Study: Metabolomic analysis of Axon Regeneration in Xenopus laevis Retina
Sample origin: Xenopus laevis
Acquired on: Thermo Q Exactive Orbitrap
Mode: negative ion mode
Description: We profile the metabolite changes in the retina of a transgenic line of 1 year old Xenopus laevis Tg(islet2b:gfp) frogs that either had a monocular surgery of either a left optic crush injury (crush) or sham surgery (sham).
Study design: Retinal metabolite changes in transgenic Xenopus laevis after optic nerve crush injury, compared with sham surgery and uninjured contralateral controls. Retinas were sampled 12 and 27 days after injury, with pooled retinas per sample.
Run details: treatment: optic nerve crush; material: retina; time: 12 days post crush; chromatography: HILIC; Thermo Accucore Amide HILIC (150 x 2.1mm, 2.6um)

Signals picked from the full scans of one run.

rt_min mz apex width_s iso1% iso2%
4.39 199.8121 1.0e4 7 - -
4.39 195.7379 8.9e3 6 - -
4.39 112.9817 7.5e3 5 - -
4.39 197.8188 7.1e3 15 - -
4.39 172.0273 6.1e3 6 - -
4.39 199.7297 5.2e3 6 - -
4.39 197.8577 4.3e3 4 - -
4.41 568.2684 4.7e4 25 - -
4.41 223.8492 4.1e4 8 - -
4.41 163.8461 2.9e4 19 - -
4.41 137.0081 2.6e4 4 - -
4.41 102.9557 2.1e4 9 - -
4.41 94.9239 1.6e4 8 - -
4.41 199.7979 1.4e4 6 - -
4.41 208.8368 1.3e4 20 - -
4.41 197.8365 1.3e4 9 - -
4.41 91.0047 1.2e4 4 - -
4.41 165.8432 1.0e4 5 - -
4.41 87.7174 7.8e3 4 - -
4.41 164.8322 6.5e3 20 - -
4.41 172.9405 5.7e3 37 - -
4.41 125.8830 5.6e3 16 - -
4.41 210.8345 5.5e3 14 - -
4.41 128.9981 5.2e3 19 - -
4.41 197.8288 5.1e3 10 - -
4.41 197.8441 4.2e3 6 - -
4.41 157.0592 3.5e3 6 - -
4.43 172.0914 3.6e4 28 - -
4.43 195.8034 2.0e4 6 - -
4.43 195.7835 1.0e4 6 - -
4.43 90.9941 9.8e3 21 - -
4.43 91.0116 9.4e3 12 - -
4.43 197.8206 9.1e3 6 - -
4.43 221.8421 8.2e3 9 - -
4.43 172.1108 7.3e3 15 - -
4.43 195.8232 6.3e3 9 - -
4.43 172.0972 4.8e3 6 - -
4.43 993.3597 4.4e3 8 - -
4.43 90.9787 3.2e3 9 - -
4.46 199.7997 3.7e4 9 - -
4.46 179.8414 3.0e4 5 - -
4.46 176.0421 2.4e4 16 - -
4.46 92.9268 2.3e4 7 - -
4.46 569.2719 1.7e4 23 - -
4.46 197.7773 1.4e4 8 - -
4.46 90.9933 1.0e4 8 - -
4.46 197.8825 8.9e3 9 - -
4.46 220.0997 5.4e3 6 - -
4.46 245.9887 4.2e3 10 - -
4.48 173.0844 6.0e4 14 - -
4.48 138.8592 3.8e4 10 - -
4.48 174.0451 2.9e4 17 - -
4.48 194.1029 2.3e4 16 - -
4.48 224.0771 2.2e4 47 - -
4.48 156.0558 2.1e4 4 - -
4.48 423.2074 1.6e4 27 - -
4.48 157.8715 1.6e4 9 - -
4.48 208.0590 1.3e4 9 - -
4.48 164.8385 7.3e3 9 - -
4.48 789.4719 7.2e3 13 - -
4.48 254.1066 4.3e3 10 - -
4.48 293.1763 4.1e3 14 - -
4.48 197.7576 2.8e3 10 - -
4.50 422.2303 6.9e3 16 - -
4.50 518.0746 5.6e3 15 - -
4.50 411.1885 5.3e3 9 - -
4.50 209.0038 3.6e3 12 - -
4.53 265.1481 7.2e3 86 - -
4.53 188.9326 3.0e3 10 - -
4.55 498.7287 3.8e3 6 - -
4.56 172.0833 4.2e4 8 - -
4.56 174.0940 3.1e4 9 - -
4.56 501.7204 2.7e4 25 - -
4.56 180.9724 2.0e4 7 - -
4.56 124.9903 6.8e3 14 - -
4.56 382.1575 4.6e3 9 - -
4.56 119.9927 3.7e3 9 - -
4.56 308.1713 3.6e3 9 - -
4.56 131.0352 3.4e3 14 - -
4.56 96.9863 3.3e3 8 - -
4.58 84.9499 5.8e4 30 - -
4.58 162.8418 1.4e4 12 - -
4.58 316.9481 7.6e3 7 - -
4.58 425.2044 6.8e3 16 - -
4.58 368.0842 6.6e3 9 - -
4.58 387.0782 5.5e3 16 - -
4.58 468.0778 4.4e3 14 - -
4.58 199.8342 4.0e3 22 - -
4.58 253.1121 3.9e3 23 - -
4.60 172.0840 3.6e4 12 - -
4.60 251.1150 1.0e4 28 - -
4.60 329.1528 6.6e3 21 - -
4.60 201.7966 5.7e3 6 - -
4.60 277.1306 5.5e3 20 - -
4.60 115.0025 4.9e3 10 - -
4.60 84.0078 4.4e3 19 - -
4.60 436.0715 4.2e3 7 - -
4.62 190.9279 6.2e4 13 - -
4.62 189.9310 5.8e4 17 - -
4.62 138.8591 5.7e4 8 - -
4.62 199.7997 5.4e4 8 - -
4.62 499.7234 5.4e4 28 - -
4.62 180.8990 5.1e4 9 - -
4.62 497.7264 4.5e4 30 - -
4.62 199.8003 4.5e4 7 - -
4.62 179.9021 4.4e4 21 - -
4.62 169.8732 3.8e4 8 - -
4.62 179.8413 3.5e4 10 - -
4.62 258.8191 2.9e4 6 - -
4.62 235.9259 2.9e4 31 - -
4.62 174.9554 2.8e4 38 - -
4.62 171.8702 2.8e4 8 - -
4.62 495.7294 2.8e4 6 - -
4.62 156.0558 2.7e4 7 - -
4.62 256.8220 2.7e4 7 - -
4.62 92.9268 2.4e4 6 - -
4.62 223.7984 2.4e4 7 19 -
4.62 94.9239 2.1e4 4 - -
4.62 418.0811 2.0e4 17 - -
4.62 265.8511 2.0e4 5 - -
4.62 184.0740 2.0e4 17 - -
4.62 182.8960 2.0e4 4 - -
4.62 218.8169 1.8e4 5 - -
4.62 157.8716 1.7e4 14 - -
4.62 307.9610 1.6e4 8 - -
4.62 148.9489 1.5e4 9 - -
4.62 208.0591 1.4e4 8 - -
4.62 261.8133 1.4e4 9 - -
4.62 210.0710 1.4e4 15 - -
4.62 503.7175 1.3e4 14 - -
4.62 249.9418 1.3e4 36 - -
4.62 409.1916 1.2e4 8 - -
4.62 105.9592 1.2e4 44 - -
4.62 116.0028 1.2e4 6 - -
4.62 135.9119 1.2e4 3 - -
4.62 260.8162 1.1e4 5 - -
4.62 146.9377 1.1e4 6 - -
4.62 118.0036 1.0e4 5 - -
4.62 159.8686 9.9e3 13 - -
4.62 87.7175 9.5e3 6 - -
4.62 192.9283 9.4e3 13 - -
4.62 259.0499 9.4e3 9 - -
4.62 96.9589 8.4e3 10 - -
4.62 204.9435 8.4e3 7 - -
4.62 184.8859 8.1e3 7 - -
4.62 186.0710 6.9e3 18 - -
4.62 178.0392 6.9e3 5 - -
4.62 223.0834 6.8e3 28 - -
4.62 273.8273 6.4e3 19 - -
4.62 172.0632 6.0e3 6 - -
4.62 127.8689 5.8e3 16 - -
4.62 239.7603 5.8e3 43 - -
4.62 173.8672 5.7e3 12 - -
4.62 87.7196 5.6e3 24 - -
4.62 229.8839 5.0e3 9 - -
4.62 254.1066 5.0e3 17 - -
4.62 298.9431 4.5e3 6 - -
4.62 192.0508 4.4e3 18 - -
4.62 222.8111 3.5e3 25 - -
4.62 182.8994 3.4e3 25 - -
4.63 131.9894 4.1e3 7 - -
4.63 339.2000 3.1e3 21 - -
4.65 191.0000 5.2e3 14 - -
4.67 424.2107 6.1e3 20 - -
4.69 167.8353 5.5e3 12 - -
4.70 195.8061 4.4e4 10 - -
4.70 144.9908 3.2e4 21 - -
4.70 199.7757 3.3e3 7 - -
4.72 212.0679 4.6e3 9 - -
4.72 126.9039 3.7e3 18 - -
4.72 131.0353 3.2e3 7 - -
4.77 195.8373 9.9e3 8 - -
4.77 300.0313 4.3e3 5 - -
4.79 436.0717 3.5e3 12 - -
4.79 231.8180 3.4e3 10 - -
4.81 87.7203 6.7e3 10 - -
4.81 197.7904 4.4e3 24 - -
4.83 87.7159 4.3e3 24 - -
4.83 110.8979 4.1e3 9 - -
4.83 518.0745 4.0e3 17 - -
4.83 130.9558 3.1e3 17 - -
4.84 223.8492 5.6e4 9 - -
4.84 203.8439 3.2e4 10 - -
4.84 105.0182 3.1e4 7 - -
4.84 180.9725 2.9e4 4 - -
4.84 161.8490 2.7e4 9 - -
4.84 265.8511 1.9e4 10 - -
4.84 267.8483 1.3e4 9 - -
4.84 181.8379 8.5e3 7 - -
4.84 316.9481 8.5e3 12 - -
4.84 203.9466 4.0e3 18 - -
4.84 229.8840 3.2e3 8 - -
4.86 157.8717 1.9e4 16 - -
4.86 417.6443 1.8e4 18 - -
4.86 197.7785 1.7e4 5 - -
4.86 168.9886 1.6e4 19 - -
4.86 452.6797 1.2e4 21 - -
4.86 199.7762 8.9e3 6 - -
4.86 435.6920 6.1e3 19 - -
4.86 419.6413 5.5e3 15 - -
4.86 154.8976 5.2e3 31 - -
4.86 450.6829 5.1e3 15 - -
4.86 440.6850 5.0e3 25 - -
4.86 432.5825 4.9e3 15 - -
4.86 138.9200 4.7e3 9 - -
4.86 318.0611 4.3e3 13 - -
4.86 199.8321 3.0e3 10 - -
4.86 115.0026 3.0e3 9 - -
4.88 172.0912 1.8e4 12 - -
4.88 225.7955 8.7e3 27 - -
4.88 789.4871 5.7e3 8 - -
4.88 167.8358 5.5e3 21 - -
4.88 208.9874 5.0e3 42 - -
4.88 224.8032 3.0e3 6 - -
4.90 195.8151 4.4e4 22 - -
4.90 180.8990 4.2e4 20 - -
4.90 138.8591 4.0e4 15 - -
4.90 199.7997 3.7e4 19 - -
4.90 187.8604 2.5e4 16 - -
4.90 128.8770 1.2e4 21 - -
4.90 108.9008 7.4e3 10 - -
4.90 225.8464 6.5e3 6 - -
4.90 206.8427 6.1e3 9 - -
4.90 132.8693 5.4e3 7 - -
4.90 248.8871 5.3e3 7 - -
4.90 218.9632 4.8e3 37 - -
4.90 87.7223 4.5e3 13 - -
4.90 188.9327 4.1e3 19 - -
4.90 213.9822 3.3e3 8 - -
4.90 309.9585 3.2e3 15 - -
4.91 210.9313 6.5e3 14 - -
4.91 135.0190 5.4e3 15 - -
4.91 199.8342 5.1e3 25 - -
4.91 87.7213 4.7e3 17 - -
4.93 92.9268 4.6e4 6 - -
4.93 102.9556 3.8e4 9 - -
4.93 94.9239 2.7e4 9 - -
4.93 104.9527 1.6e4 9 - -
4.93 217.8598 1.4e4 8 - -
4.93 137.0082 1.1e4 3 - -
4.93 195.7911 5.1e3 13 - -
4.93 195.7365 4.6e3 9 - -
4.93 197.7338 4.1e3 17 - -
4.93 197.7869 3.9e3 13 - -
4.93 275.8242 3.1e3 4 - -
4.95 199.8094 3.3e4 14 - -
4.95 173.0844 2.3e4 10 - -
4.95 177.8648 7.4e3 28 - -
4.95 87.7199 4.9e3 35 - -
4.95 169.8329 4.6e3 29 - -
4.95 191.8545 3.3e3 8 - -
4.97 208.0695 6.3e3 8 - -
4.98 164.8323 5.3e3 16 - -
4.98 277.1308 3.1e3 9 - -
5.00 94.9238 2.7e4 7 - -
5.00 181.8383 1.0e4 15 - -
5.00 140.9118 4.7e3 15 - -
5.00 231.8180 3.3e3 19 - -
5.00 178.9037 3.0e3 16 - -
5.02 789.4437 4.1e3 12 - -
5.02 87.7176 3.7e3 8 - -
5.02 506.7077 2.8e3 7 - -
5.04 190.9279 6.5e4 5 - -
5.04 172.8672 6.4e4 19 - -
5.04 437.6875 6.1e4 18 - -
5.04 467.7157 6.1e4 5 - -
5.04 469.7127 5.9e4 17 - -
5.04 415.6472 4.9e4 18 - -
5.04 471.7097 4.9e4 5 - -
5.04 180.9723 4.1e4 6 - -
5.04 92.9268 3.9e4 6 - -
5.04 102.9556 3.5e4 6 - -
5.04 199.8098 3.5e4 7 - -
5.04 445.6755 3.4e4 17 - -
5.04 189.9310 3.4e4 10 - -
5.04 409.6563 2.9e4 6 - -
5.04 165.8357 2.8e4 5 - -
5.04 465.7188 2.8e4 5 - -
5.04 171.8702 2.7e4 7 - -
5.04 248.9604 2.6e4 5 - -
5.04 265.8510 2.4e4 5 - -
5.04 199.7999 2.3e4 12 - -
5.04 137.0081 1.9e4 6 - -
5.04 473.7068 1.8e4 5 - -
5.04 199.8114 1.8e4 6 - -
5.04 208.9341 1.6e4 22 - -
5.04 104.9527 1.6e4 7 - -
5.04 189.8574 1.5e4 25 - -
5.04 126.8799 1.5e4 21 - -
5.04 244.0957 1.4e4 6 - -
5.04 136.9088 1.4e4 4 - -
5.04 170.9435 1.4e4 7 - -
5.04 454.6767 1.4e4 5 - -
5.04 135.9700 1.3e4 15 - -
5.04 418.6055 1.2e4 6 - -
5.04 174.8642 1.1e4 12 - -
5.04 416.6086 1.0e4 16 - -
5.04 238.9316 1.0e4 4 - -
5.04 150.8857 9.5e3 7 - -
5.04 125.8719 9.5e3 18 - -
5.04 152.8828 9.2e3 6 - -
5.04 420.6026 8.7e3 6 - -
5.04 164.8387 8.4e3 6 - -
5.04 238.8580 7.6e3 5 - -
5.04 237.8612 7.5e3 7 - -
5.04 456.6736 7.4e3 5 - -
5.04 118.9296 7.3e3 6 - -
5.04 447.6725 7.3e3 8 - -
5.04 208.0589 7.0e3 6 - -
5.04 208.8395 6.8e3 8 - -
5.04 119.9459 6.7e3 5 - -
5.04 789.4294 6.4e3 3 - -
5.04 247.8901 6.1e3 5 - -
5.04 201.8065 6.1e3 10 - -
5.04 243.7551 6.1e3 14 - -
5.04 242.9435 6.0e3 6 - -
5.04 125.8831 6.0e3 15 - -
5.04 129.9747 5.9e3 7 - -
5.04 475.7036 5.8e3 7 - -
5.04 141.8670 5.2e3 7 - -
5.04 173.8673 5.1e3 9 - -
5.04 240.8552 4.8e3 15 - -
5.04 436.5768 4.8e3 6 - -
5.04 194.9147 4.5e3 27 - -
5.04 258.9160 4.3e3 19 - -
5.04 168.8747 4.1e3 31 - -
5.04 210.8350 4.1e3 17 - -
5.04 127.0002 3.7e3 5 - -
5.04 177.8458 3.7e3 14 - -
5.04 179.8620 3.4e3 19 - -
5.04 301.8632 3.1e3 8 - -
5.04 284.0810 2.8e3 5 - -
5.05 329.1529 4.8e3 18 - -
5.05 486.0687 3.7e3 5 - -
5.07 179.8412 1.7e4 6 - -
5.07 186.8830 5.1e3 20 - -
5.07 414.6118 4.1e3 10 - -
5.12 172.0833 6.2e3 8 - -
5.12 195.7376 3.2e3 4 - -
5.14 80.9730 8.4e3 7 - -
5.14 208.0590 3.3e3 12 - -
5.14 112.9821 3.0e3 4 - -
5.16 138.8591 2.9e4 15 - -
5.16 181.8382 5.4e3 5 - -
5.16 168.8747 4.6e3 3 - -
5.16 224.8031 4.2e3 9 - -
5.16 127.8689 3.5e3 5 - -
5.16 148.9489 3.2e3 7 - -
5.16 87.7185 3.0e3 12 - -
5.16 167.8359 2.8e3 12 - -
5.16 293.0893 2.8e3 9 - -
5.18 434.5792 5.2e3 6 - -
5.18 391.1892 4.5e3 15 - -
5.18 87.7194 4.1e3 7 - -
5.18 87.7203 3.3e3 6 - -
5.23 110.8979 1.4e4 8 - -
5.26 214.1345 1.3e4 6 - -
5.28 221.8002 1.2e4 15 - -
5.30 118.9296 4.4e4 7 - -
5.30 120.9267 1.6e4 5 - -
5.30 157.8715 1.3e4 7 - -
5.30 196.9464 8.2e3 7 - -
5.30 130.9566 7.2e3 7 - -
5.30 202.8916 6.7e3 4 - -
5.30 186.9175 4.9e3 8 - -
5.30 192.8627 3.8e3 7 - -
5.30 286.8537 3.7e3 4 - -
5.30 120.9277 3.1e3 6 - -
5.33 272.0092 2.9e3 8 - -
5.40 158.8458 1.1e4 5 - -
5.42 92.0057 1.3e4 9 - -
5.42 93.0066 5.7e3 12 - -
5.45 118.9296 3.6e4 6 - -
5.45 190.9278 1.9e4 7 - -
5.45 120.9267 1.4e4 5 - -
5.45 196.9464 1.1e4 6 - -
5.45 110.8978 9.4e3 6 - -
5.45 212.9205 8.8e3 6 - -
5.45 189.9309 7.5e3 4 - -
5.45 137.0081 6.9e3 5 - -
5.45 174.9553 5.8e3 8 - -
5.45 215.0324 5.8e3 12 - -
5.45 104.9526 5.7e3 6 - -
5.45 126.8799 5.5e3 9 - -
5.45 270.8797 4.4e3 5 - -
5.45 146.9377 4.3e3 4 - -
5.45 127.0002 4.1e3 4 - -
5.45 204.9436 4.1e3 7 - -
5.45 280.9084 3.9e3 7 - -
5.45 274.8901 3.5e3 6 - -
5.45 195.8103 3.2e3 9 - -
5.45 257.8191 3.2e3 3 - -
5.45 255.8222 3.1e3 4 - -
5.45 260.8508 2.9e3 6 - -
5.45 112.8949 2.9e3 5 - -
5.45 264.8611 2.7e3 6 - -
5.47 92.9268 6.4e3 12 - -
5.47 186.9175 5.9e3 5 - -
5.47 197.8074 4.7e3 8 - -
5.47 192.8627 2.8e3 10 - -
